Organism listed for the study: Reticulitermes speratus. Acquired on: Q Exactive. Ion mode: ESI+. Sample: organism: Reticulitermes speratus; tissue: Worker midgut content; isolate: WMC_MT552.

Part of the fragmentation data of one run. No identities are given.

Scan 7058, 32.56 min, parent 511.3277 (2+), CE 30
intense [over 30%]: 133.0863	91.5934	89.0605 | moderate [5 to 30%]: 1018.3214	992.0670	572.0510	314.2800	304.1662	266.2583	208.2058	202.6927	200.5812	184.8900	177.1122	106.0143	99.3348	91.1318	87.0445	80.0555	73.0289

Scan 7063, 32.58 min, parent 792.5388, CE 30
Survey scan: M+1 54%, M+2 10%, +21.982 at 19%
intense [over 30%]: 256.8512	196.9592	165.9926	109.1019	97.1014	81.0708	67.0551

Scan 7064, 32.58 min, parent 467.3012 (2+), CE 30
intense [over 30%]: 177.1124	133.0862	89.0605 | moderate [5 to 30%]: 221.1391	149.1174	124.0812	102.0684	91.5927	87.0447	80.0552	73.0291 | faint [up to 5%]: 427.2474	415.0999	306.7823	283.1762	232.4462	164.1038	155.0996	131.7169	107.0711	100.4371	93.8466	92.9202	90.0637	80.6848	73.0655

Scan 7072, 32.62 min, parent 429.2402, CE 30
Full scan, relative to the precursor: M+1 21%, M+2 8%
intense [over 30%]: 393.0005	203.1281	125.9585	90.9772	73.0580	56.8965

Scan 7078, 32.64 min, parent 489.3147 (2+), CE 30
intense [over 30%]: 177.1125	133.0862	89.0605 | moderate [5 to 30%]: 867.2330	419.9006	327.2537	292.9028	221.1388	199.1256	155.0989	149.1178	134.0888	102.0679	91.5909	87.0447	80.0553	73.0291 | faint [up to 5%]: 364.1708	283.1121	231.9287	211.1544	192.8074	165.4405	120.1239	100.9041	82.3741	76.9996	68.8737

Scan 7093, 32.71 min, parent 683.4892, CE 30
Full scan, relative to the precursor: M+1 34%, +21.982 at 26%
intense [over 30%]: 359.0289	163.9884	145.9772 | moderate [5 to 30%]: 504.8332	91.0577

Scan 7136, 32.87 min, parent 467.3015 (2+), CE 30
intense [over 30%]: 133.0863	89.0606 | moderate [5 to 30%]: 221.1388	177.1125	175.0974	155.0992	149.1177	124.0815	107.0707	102.0681	91.5950	87.0447	80.0553	73.0291 | faint [up to 5%]: 338.6306	283.1769	273.3959	166.4868	146.0943	126.2860	111.0740	109.8551	105.4474	81.5347	79.7413	73.0655	70.9668	70.0892

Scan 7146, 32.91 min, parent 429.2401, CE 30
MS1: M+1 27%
intense [over 30%]: 327.0781	151.9618	107.9687	106.1444

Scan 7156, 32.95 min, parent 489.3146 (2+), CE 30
intense [over 30%]: 133.0863	89.0605 | moderate [5 to 30%]: 327.2529	221.1396	177.1126	155.0994	146.0941	124.0811	102.0685	91.5954	91.5893	87.0447	80.0555	73.0291 | faint [up to 5%]: 702.2086	453.3280	194.5907	175.0964	149.1185	82.9899	74.8955	74.6618

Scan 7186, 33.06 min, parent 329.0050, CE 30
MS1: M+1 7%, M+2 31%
intense [over 30%]: 98.9848 | moderate [5 to 30%]: 184.9696	174.9923	159.0423 | faint [up to 5%]: 227.0164	176.9894	90.9773	66.9384

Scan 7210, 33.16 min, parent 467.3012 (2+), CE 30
intense [over 30%]: 133.0864	89.0606 | moderate [5 to 30%]: 177.1127	155.0996	149.1178	134.0904	107.0711	102.0681	91.5929	87.0448	80.0554	73.0291 | faint [up to 5%]: 451.3135	405.0132	393.9282	358.2256	324.8587	221.1400	200.1008	199.1258	178.1161	131.0704	124.0804	113.2670	104.6647	90.0631	85.3926	83.0869

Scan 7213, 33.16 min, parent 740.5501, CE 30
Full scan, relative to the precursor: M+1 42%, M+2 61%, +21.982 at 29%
intense [over 30%]: 740.5484	204.2314	192.9005	148.0757	120.1619	93.9130	89.0603	72.0198	58.0091

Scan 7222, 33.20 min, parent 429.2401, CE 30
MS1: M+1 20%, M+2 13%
intense [over 30%]: 91.5957	91.5909	59.1394	53.0678

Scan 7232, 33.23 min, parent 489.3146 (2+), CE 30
intense [over 30%]: 133.0864	89.0606 | moderate [5 to 30%]: 560.5341	327.2526	221.1389	177.1126	155.0996	149.1177	134.0900	131.0706	124.0811	102.0683	91.5954	91.5895	87.0449	80.0555	73.0293 | faint [up to 5%]: 791.9254	357.5498	316.5663	254.3820	241.6719	146.0937	141.5654	104.7849	98.9596	97.4163	79.0872

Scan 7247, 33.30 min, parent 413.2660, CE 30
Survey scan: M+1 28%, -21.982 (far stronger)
intense [over 30%]: 311.0603	269.0157	251.0042 | moderate [5 to 30%]: 413.2642

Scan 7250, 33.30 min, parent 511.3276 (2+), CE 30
intense [over 30%]: 133.0863	89.0606 | moderate [5 to 30%]: 704.5268	485.0027	428.7549	270.5111	221.1392	199.1265	177.1130	146.5786	122.9259	91.5947	88.3469	87.0449	80.0555

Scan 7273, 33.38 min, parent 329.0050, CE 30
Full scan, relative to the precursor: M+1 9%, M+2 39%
intense [over 30%]: 98.9849 | moderate [5 to 30%]: 184.9696	174.9918	159.0424 | faint [up to 5%]: 176.9899

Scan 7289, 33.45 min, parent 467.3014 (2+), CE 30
intense [over 30%]: 133.0865	89.0606 | moderate [5 to 30%]: 221.1391	199.1267	177.1129	155.0995	149.1180	134.0900	131.0709	124.0812	102.0681	91.5963	91.5897	87.0449	80.0553	73.0291 | faint [up to 5%]: 906.1286	540.5087	164.1050	156.7953	143.0032	107.0704	93.9313	93.7312	90.0638	68.5160

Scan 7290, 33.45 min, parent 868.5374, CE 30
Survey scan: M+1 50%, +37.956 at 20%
intense [over 30%]: 504.3472	86.0973 | moderate [5 to 30%]: 822.5342	763.4500	676.2844	602.5029	601.5222	588.2953	586.2792	505.3548	502.3283	489.2620	286.0388	217.1568	198.9681	163.0159	146.9819	127.0135	116.9983	87.9280	84.9125	70.8822	64.8833

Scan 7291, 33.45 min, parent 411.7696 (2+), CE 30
intense [over 30%]: 505.3528	504.3469	503.3333	502.3296	379.2505	340.2209	339.2218	337.2057	321.2105	320.1992	319.1956	91.5960	91.5901	86.0971 | moderate [5 to 30%]: 436.7400	436.4012	398.5559	338.2092	163.0153	150.4049	125.0006	99.2677	90.9776	83.7944	73.7509

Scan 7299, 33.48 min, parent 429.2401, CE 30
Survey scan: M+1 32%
intense [over 30%]: 327.0786	234.0943	119.0043	117.0841	74.8862

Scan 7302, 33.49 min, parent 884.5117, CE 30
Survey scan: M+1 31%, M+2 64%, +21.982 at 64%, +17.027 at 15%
intense [over 30%]: 601.2238	504.3438	503.3402	502.3299	112.8629	86.0971 | moderate [5 to 30%]: 359.6787	216.9537	134.0405	73.9187

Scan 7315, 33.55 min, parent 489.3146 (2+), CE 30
intense [over 30%]: 133.0863	89.0606 | moderate [5 to 30%]: 221.1382	177.1129	155.0998	149.1176	146.0941	131.0704	124.0808	107.0710	102.0685	91.5971	91.5909	87.0448	80.0554	73.0292 | faint [up to 5%]: 873.3458	448.5193	368.3021	328.2549	327.2514	198.6222	178.1157	175.0978	155.6009	133.6533	98.6281	88.4912

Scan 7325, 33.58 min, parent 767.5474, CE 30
intense [over 30%]: 568.9229	417.1929	406.0393	259.7076	184.0735	162.9565	146.9823	86.9513	86.0971	77.9431

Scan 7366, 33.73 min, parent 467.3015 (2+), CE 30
intense [over 30%]: 133.0862	89.0606 | moderate [5 to 30%]: 221.1395	177.1124	149.1172	134.0893	124.0811	102.0680	91.5915	87.0450	80.0553	73.0291 | faint [up to 5%]: 728.8635	550.7224	283.1792	249.2489	228.8901	155.0998	136.3561	135.2495	131.0704	121.4968	107.0709	90.0636	84.4087	72.3896

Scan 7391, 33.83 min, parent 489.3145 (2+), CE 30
intense [over 30%]: 133.0864	89.0606 | moderate [5 to 30%]: 177.1129	149.1177	131.0710	124.0813	102.0682	91.5957	91.5898	87.0447	80.0554	73.0293 | faint [up to 5%]: 924.1013	503.0092	327.2554	282.7243	269.3645	246.1868	199.1264	172.2630	146.0934	137.2085	117.0915	107.0713	90.0637	84.6846	69.2407

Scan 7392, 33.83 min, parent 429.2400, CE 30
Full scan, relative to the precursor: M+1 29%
intense [over 30%]: 342.0303	251.0341	217.2581	191.8582	124.9601

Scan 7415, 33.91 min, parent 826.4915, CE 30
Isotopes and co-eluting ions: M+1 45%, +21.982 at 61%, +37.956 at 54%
intense [over 30%]: 517.2596	475.2158	473.1974 | moderate [5 to 30%]: 790.8098	780.4911	515.2444	476.2191	474.1999	457.2023	456.1816	455.1870	353.9447	337.2062	319.1964	294.8996	264.8825	223.9725	197.9846	142.1325	134.8870	113.9986

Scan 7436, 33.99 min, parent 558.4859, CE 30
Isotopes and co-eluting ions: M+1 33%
intense [over 30%]: 558.4830 | moderate [5 to 30%]: 529.9100	398.6539	380.2592	316.3463	247.1683	241.2186	75.0870

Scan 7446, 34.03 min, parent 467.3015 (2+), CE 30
intense [over 30%]: 133.0864	89.0606 | moderate [5 to 30%]: 221.1400	177.1129	149.1180	134.0899	124.0812	107.0712	102.0683	91.5935	90.0639	87.0449	80.0555	73.0292 | faint [up to 5%]: 639.6223	486.4162	283.1744	261.1537	201.2999	199.1263	173.1409	164.1052	155.0996	146.0946	131.0705	111.8638	90.0877	71.6431
